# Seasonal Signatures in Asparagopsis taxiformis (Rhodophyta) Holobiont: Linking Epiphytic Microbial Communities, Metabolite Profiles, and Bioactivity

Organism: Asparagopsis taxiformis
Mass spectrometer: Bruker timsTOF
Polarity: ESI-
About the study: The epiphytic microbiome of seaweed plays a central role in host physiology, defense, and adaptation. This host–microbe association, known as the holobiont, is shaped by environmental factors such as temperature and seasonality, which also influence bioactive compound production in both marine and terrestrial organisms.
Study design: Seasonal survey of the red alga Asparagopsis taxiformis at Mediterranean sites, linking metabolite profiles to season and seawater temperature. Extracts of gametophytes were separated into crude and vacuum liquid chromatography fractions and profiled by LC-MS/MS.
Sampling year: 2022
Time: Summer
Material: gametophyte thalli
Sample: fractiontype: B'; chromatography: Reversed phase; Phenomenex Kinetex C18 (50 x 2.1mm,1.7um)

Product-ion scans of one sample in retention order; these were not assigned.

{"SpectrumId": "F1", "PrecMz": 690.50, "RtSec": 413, "peaks": {"126.91": 100, "292.66": 12, "322.82": 7, "322.84": 7, "400.75": 32, "402.75": 54, "404.75": 11, "481.66": 7, "482.67": 9, "484.67": 10}}

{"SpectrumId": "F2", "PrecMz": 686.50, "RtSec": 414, "peaks": {"126.91": 100, "172.84": 9, "218.83": 11, "318.83": 10, "398.75": 40, "400.75": 50, "401.75": 7, "402.75": 29, "524.74": 7}}

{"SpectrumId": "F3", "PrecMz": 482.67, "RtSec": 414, "peaks": {"102.95": 65, "126.90": 100}}

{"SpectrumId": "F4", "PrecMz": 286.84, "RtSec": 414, "peaks": {"126.90": 56, "223.21": 29, "241.22": 51, "287.22": 100}}

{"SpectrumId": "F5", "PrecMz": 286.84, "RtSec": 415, "peaks": {"223.21": 36, "224.90": 44, "239.21": 38, "241.22": 63, "287.22": 100}}

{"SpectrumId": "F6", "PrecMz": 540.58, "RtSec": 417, "peaks": {"126.90": 100, "299.08": 33, "311.17": 45}}

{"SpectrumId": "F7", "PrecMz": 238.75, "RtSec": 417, "peaks": {"124.35": 50, "221.07": 47, "238.75": 100}}

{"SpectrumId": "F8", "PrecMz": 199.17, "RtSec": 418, "peaks": {"199.17": 100}}

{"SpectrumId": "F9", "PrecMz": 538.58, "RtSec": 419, "peaks": {"126.90": 100}}

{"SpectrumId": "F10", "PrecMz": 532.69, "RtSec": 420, "peaks": {"126.91": 100}}

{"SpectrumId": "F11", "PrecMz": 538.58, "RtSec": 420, "peaks": {"126.90": 100}}

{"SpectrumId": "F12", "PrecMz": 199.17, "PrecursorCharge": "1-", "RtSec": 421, "peaks": {"100.97": 5, "199.17": 100}}

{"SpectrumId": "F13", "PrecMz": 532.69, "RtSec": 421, "peaks": {"126.91": 100}}

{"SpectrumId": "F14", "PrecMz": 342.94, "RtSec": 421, "peaks": {"126.90": 100, "172.84": 47}}

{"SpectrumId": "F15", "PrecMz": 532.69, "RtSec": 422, "peaks": {"126.90": 100}}

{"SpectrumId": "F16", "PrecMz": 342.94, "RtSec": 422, "peaks": {"126.91": 100, "172.84": 85}}

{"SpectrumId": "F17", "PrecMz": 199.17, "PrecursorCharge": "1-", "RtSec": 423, "peaks": {"199.17": 100}}

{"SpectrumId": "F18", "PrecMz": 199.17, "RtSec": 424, "peaks": {"199.17": 100}}

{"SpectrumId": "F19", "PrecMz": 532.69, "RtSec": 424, "peaks": {"126.91": 100}}

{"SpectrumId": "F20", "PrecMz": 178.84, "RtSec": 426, "peaks": {"178.84": 100}}

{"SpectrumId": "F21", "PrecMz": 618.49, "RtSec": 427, "peaks": {"126.90": 100}}

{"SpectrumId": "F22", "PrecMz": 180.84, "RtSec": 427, "peaks": {"180.84": 100}}

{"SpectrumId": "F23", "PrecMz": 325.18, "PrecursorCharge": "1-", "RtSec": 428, "peaks": {"183.01": 8, "325.18": 100}}

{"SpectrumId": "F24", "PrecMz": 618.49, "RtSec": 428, "peaks": {"126.60": 26, "126.90": 100, "325.18": 30}}

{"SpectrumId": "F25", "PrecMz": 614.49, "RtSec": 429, "peaks": {"126.90": 100, "285.81": 27}}

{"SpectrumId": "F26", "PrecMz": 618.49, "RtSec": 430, "peaks": {"126.90": 100, "330.73": 14}}

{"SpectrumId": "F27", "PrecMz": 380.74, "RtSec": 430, "peaks": {"126.91": 100}}

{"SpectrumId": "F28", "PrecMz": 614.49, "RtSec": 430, "peaks": {"116.93": 98, "126.91": 80, "182.83": 100, "276.80": 98}}

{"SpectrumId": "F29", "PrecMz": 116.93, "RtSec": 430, "peaks": {"116.93": 100}}

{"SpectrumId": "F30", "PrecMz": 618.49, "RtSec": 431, "peaks": {"126.90": 100, "428.75": 27}}
